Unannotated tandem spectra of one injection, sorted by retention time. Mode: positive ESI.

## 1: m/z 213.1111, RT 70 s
    (95.0493, 19)
    (95.0856, 17)
    (99.0441, 27)
    (107.0857, 17)
    (109.0650, 28)
    (125.0601, 26)
    (135.0806, 16)
    (137.0601, 26)
    (149.0599, 17)
    (149.0963, 18)
    (151.0756, 23)
    (153.0548, 16)
    (153.0911, 17)
    (155.0703, 17)
    (167.0705, 22)
    (195.1019, 22)
    (196.0971, 16)
    (213.1103, 100)

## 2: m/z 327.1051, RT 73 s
    (70.0655, 8)
    (73.0654, 5)
    (89.0598, 9)
    (133.0863, 6)
    (155.9670, 6)
    (164.9358, 6)
    (183.2225, 6)
    (218.2309, 7)
    (309.1315, 8)
    (327.1053, 100)

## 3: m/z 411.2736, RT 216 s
    (59.0497, 9)
    (81.0701, 9)
    (85.0652, 10)
    (95.0859, 11)
    (99.0441, 17)
    (99.0806, 9)
    (109.0651, 10)
    (109.1015, 8)
    (123.0810, 13)
    (125.0964, 17)
    (127.0759, 8)
    (127.1122, 8)
    (133.1018, 10)
    (149.0965, 10)
    (153.0914, 9)
    (240.1236, 8)
    (351.2518, 9)
    (411.2720, 100)

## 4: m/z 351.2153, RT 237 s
    (89.0599, 6)
    (90.9768, 9)
    (93.0700, 6)
    (95.0857, 6)
    (99.0442, 8)
    (107.0859, 8)
    (111.0445, 6)
    (119.0862, 6)
    (123.0808, 10)
    (155.0710, 8)
    (173.0815, 13)
    (180.1022, 10)
    (209.1177, 11)
    (228.1054, 6)
    (287.1174, 8)
    (305.1868, 8)
    (333.2060, 12)
    (351.2143, 100)

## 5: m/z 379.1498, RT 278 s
    (67.0548, 4)
    (81.0701, 4)
    (84.8906, 4)
    (89.0599, 5)
    (90.9768, 6)
    (91.8906, 6)
    (95.0857, 5)
    (133.0491, 4)
    (139.0685, 4)
    (149.0600, 6)
    (165.0914, 6)
    (174.8835, 6)
    (223.0348, 5)
    (229.0920, 6)
    (242.8826, 5)
    (360.1378, 5)
    (379.1496, 100)

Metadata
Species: Homo sapiens
Acquired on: Q Exactive
Study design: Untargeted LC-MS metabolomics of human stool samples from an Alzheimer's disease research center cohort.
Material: stool
Data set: U19 Stanford ADRC Samples
